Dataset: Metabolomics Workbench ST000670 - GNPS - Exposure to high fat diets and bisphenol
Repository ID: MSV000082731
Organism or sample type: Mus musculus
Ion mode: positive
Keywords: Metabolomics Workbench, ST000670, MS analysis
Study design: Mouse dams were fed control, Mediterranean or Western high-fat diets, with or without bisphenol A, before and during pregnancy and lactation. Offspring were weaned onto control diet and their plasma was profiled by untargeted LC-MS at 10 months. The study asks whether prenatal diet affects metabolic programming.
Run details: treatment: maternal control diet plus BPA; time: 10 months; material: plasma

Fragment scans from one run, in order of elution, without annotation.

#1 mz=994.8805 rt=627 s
strong (>30%): 994.8787 974.8154
medium (5-30%): 651.5335 627.5330 88.1134
weak (<5%): 975.8146 957.7882 701.5556 675.5323 653.5474 649.5201 629.5518 625.5175 339.2880

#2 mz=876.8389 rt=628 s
strong (>30%): 859.7659 603.5248 602.5218 579.5244 578.5208 577.5098 576.5059 575.5032
medium (5-30%): 873.9791 605.5405 604.5379 601.5192
weak (<5%): 841.7554 369.3525 265.2513 264.2406 263.2371

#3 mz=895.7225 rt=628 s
strong (>30%): 895.7155 603.5261 602.5220 579.5256 578.5222 577.5114 576.5069
medium (5-30%): 876.7927 859.7626 605.5396 604.5356 601.5204 575.5042
weak (<5%): 841.7569 266.2573 265.2541 264.2405 263.2375

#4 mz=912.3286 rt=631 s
strong (>30%): 912.3157 603.5327 601.5177 591.5363 577.5181
medium (5-30%): 895.7770 894.8653 883.7717 639.5345 630.6180 627.5335 625.5207 613.5212 612.8865 611.8790 610.8733 609.8674 608.8615 607.8530 599.5007 589.5208 575.5043 339.2905
weak (<5%): 900.8047 629.5510 287.2382 265.2529 264.2694

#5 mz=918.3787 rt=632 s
strong (>30%): 613.8928
medium (5-30%): 614.8990 612.8874
weak (<5%): 912.8032

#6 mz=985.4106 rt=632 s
strong (>30%): 918.3534 613.8911
medium (5-30%): 985.4127 614.8951 612.8852 102.1285

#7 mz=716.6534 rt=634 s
strong (>30%): 371.3602 370.3572 369.3531
weak (<5%): 699.5990 161.1329 147.1175

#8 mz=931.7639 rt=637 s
strong (>30%): 931.7724
medium (5-30%): 926.8162 909.7900 653.5496 627.5337 605.5499 603.5330 577.5190
weak (<5%): 927.8150 891.7803 649.5096 629.5490 625.5179 601.5154 599.5065 575.5021 551.5054 371.2943 339.2896 315.2672 313.2726 297.2575 289.2528 271.2425 265.2541 203.1788

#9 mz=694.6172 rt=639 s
strong (>30%): 673.5939 579.5342 372.3623 371.3582 370.3547
medium (5-30%): 373.3642 369.3530
weak (<5%): 688.5593 688.5095 677.6144 372.2146 287.2753 259.2356 229.1966 204.1819 190.1671 176.1513 162.1358 149.1308 147.1167 135.1173

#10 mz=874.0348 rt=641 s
strong (>30%): 858.7861 577.5192 561.5264
medium (5-30%): 841.7614 786.5947 601.5229 599.5062 576.5095 575.5012 563.5327 559.5059
weak (<5%): 871.9859 858.8293 858.5554 856.7940 856.7368 600.5073 559.7151 184.0763

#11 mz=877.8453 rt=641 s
strong (>30%): 604.5383 603.5352 578.5218 577.5189
medium (5-30%): 860.7796 580.5381 579.5350 576.5089 575.5051
weak (<5%): 874.9970 606.5521 605.5515 265.2547

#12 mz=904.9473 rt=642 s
strong (>30%): 605.5438 604.5403 603.5347
medium (5-30%): 887.8014 631.5609 630.5566 607.5596 606.5566 602.5254 601.5208 579.5285 578.5245 577.5157 576.5090
weak (<5%): 901.9242 629.5511 575.5052 265.2535

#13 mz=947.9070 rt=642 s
strong (>30%): 88.1133
medium (5-30%): 904.8235 644.9449 643.9361 612.8878 611.8851 605.5501 604.5372 89.1161
weak (<5%): 887.8061 645.9471 642.9288 613.8932 603.5319

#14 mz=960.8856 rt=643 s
strong (>30%): 960.8967 947.8867
medium (5-30%): 948.3950 946.8793 102.1287
weak (<5%): 947.7996 947.7606 943.8183 644.9409 643.9340 612.8892 88.1121

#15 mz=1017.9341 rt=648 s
strong (>30%): 1017.9364 933.7886 369.3521
weak (<5%): 737.6981 649.5930

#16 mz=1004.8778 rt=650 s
strong (>30%): 1004.8646 954.8484
medium (5-30%): 937.8192 681.5798 659.5964 657.5817 655.5658 653.5511 631.5667 627.5344 605.5492 603.5341
weak (<5%): 987.8398 919.8141 707.5976 705.5848 683.5997 679.5707 677.5497 675.5322 649.5197 633.5801 629.5501 625.5175 577.5207 367.3224 339.2902 315.2693

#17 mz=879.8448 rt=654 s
strong (>30%): 606.5555 605.5509 580.5391 579.5347 578.5243 577.5199
weak (<5%): 877.0080 608.5705 607.5621 552.5072 551.5047 550.4937 549.4869 265.2523

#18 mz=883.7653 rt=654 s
strong (>30%): 883.7723 879.8216 606.5552 578.5229
medium (5-30%): 605.5502 580.5383 579.5351 577.5208
weak (<5%): 880.9555 880.8315 879.7203 608.5641 607.5636 552.5039

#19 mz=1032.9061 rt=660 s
strong (>30%): 1032.8921 1006.8805 659.5963
medium (5-30%): 1015.8627 989.8561 956.8573 707.5871 685.6136 661.6149 651.5290
weak (<5%): 972.8112 956.8990 735.6175 709.6191 687.6263 683.5897 677.5504 657.5834 649.5198 631.5682 313.2489

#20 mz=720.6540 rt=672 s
strong (>30%): 695.5729 369.3510
medium (5-30%): 720.6611 580.5366 579.5317 397.3808
weak (<5%): 695.4523 398.3842 370.3557 327.2293

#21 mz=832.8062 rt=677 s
strong (>30%): 832.8112 786.5988 758.5704 559.5452 535.5463
medium (5-30%): 184.0734
weak (<5%): 591.5622 561.5610 533.5327

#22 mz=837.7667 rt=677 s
strong (>30%): 837.7695 832.8101 786.6010 559.5468 535.5452
medium (5-30%): 832.5789 758.5688 561.5654 184.0720
weak (<5%): 833.5900 832.7630 832.5479 815.7921 815.7773 777.6145 773.5391 773.5193 649.5154 591.5795 533.5318 263.2348 257.2457 239.2392

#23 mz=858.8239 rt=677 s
strong (>30%): 858.8274 843.7820 561.5615 559.5470
medium (5-30%): 841.8173 838.8231 838.7761 837.7697 565.5571
weak (<5%): 841.7878 839.7808 838.6337 837.6383 821.7996 786.5963 738.5718 593.5883 587.5799 585.5532 563.5718 551.5024 537.5214 370.3544 369.3522

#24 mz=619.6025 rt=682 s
strong (>30%): 619.6033 413.2676
medium (5-30%): 301.1376
weak (<5%): 537.3945 71.0865 57.0721

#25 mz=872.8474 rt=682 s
strong (>30%): 872.8419 782.5696
medium (5-30%): 619.6041 575.5792 573.5598 184.0736
weak (<5%): 855.8195 723.4863 577.5258 575.5070 413.2664

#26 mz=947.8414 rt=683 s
strong (>30%): 947.8408
medium (5-30%): 942.8809 939.8359 925.8598 645.6165 643.6017
weak (<5%): 669.6150 650.6133 647.6281 627.5304 619.6009 615.5704 601.5203 599.4999 369.3510

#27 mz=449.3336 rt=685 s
strong (>30%): 59.0628
medium (5-30%): 432.2418 149.0235
weak (<5%): 149.0545 88.1121

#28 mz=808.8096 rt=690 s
strong (>30%): 808.8129 579.5342 535.5444 184.0731
medium (5-30%): 749.5099 694.5353 625.5112
weak (<5%): 806.0068 791.6251 694.5690 603.5510 603.5307 577.6809 507.5132 257.2484

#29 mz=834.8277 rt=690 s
strong (>30%): 834.8250 808.5837 561.5602 535.5453
medium (5-30%): 808.8113 563.5751 184.0732
weak (<5%): 817.8006 809.5916 775.5221 749.5036 651.5270 625.5138 533.5275 257.2477

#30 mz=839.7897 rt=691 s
strong (>30%): 839.7820
medium (5-30%): 834.8223 834.5988 561.5602 535.5439
weak (<5%): 837.4618 837.0883 835.6719 834.7658 817.7993 810.5762 808.5709 775.5078 774.5396 563.5755 184.0711

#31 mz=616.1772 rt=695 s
strong (>30%): 616.1757 593.5863
medium (5-30%): 557.1619
weak (<5%): 593.4290 498.1504

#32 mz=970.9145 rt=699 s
strong (>30%): 970.9030 949.8543
medium (5-30%): 953.8912 673.6508 671.6341
weak (<5%): 647.6340 643.5997 601.5184

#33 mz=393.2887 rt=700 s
strong (>30%): 393.2914 151.0280 150.0254 149.0231
medium (5-30%): 350.9570 333.0251 315.0118 281.1667 280.1628 209.0850 169.0377 168.0374 167.0351 121.0281 113.1340 72.0923 71.0835
weak (<5%): 369.1633 351.9444 351.2245 351.1994 311.1274 310.1535 167.0491 130.1575 122.0428 58.0734 57.0717

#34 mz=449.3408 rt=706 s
strong (>30%): 449.3451 59.0628

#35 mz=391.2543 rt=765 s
strong (>30%): 149.0235
medium (5-30%): 279.1591 167.0338
weak (<5%): 71.0869

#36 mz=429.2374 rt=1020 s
strong (>30%): 429.2404 165.0904
medium (5-30%): 383.3313
weak (<5%): 371.1734 371.1557 219.1393 191.1032 177.0890 173.0952 163.1098 149.0928 137.0937 102.1266 89.1146 88.1121

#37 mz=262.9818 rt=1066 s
strong (>30%): 262.9810 179.0764 104.9925
medium (5-30%): 221.1222 221.0853 220.9698 203.1131 198.9885 179.0389 161.0656 161.0282 137.0292 132.1381 119.0198 101.9492 101.0090
weak (<5%): 221.0458 203.0778 198.0283 179.0558 178.9983 178.9577 143.0548 143.0197 98.9730
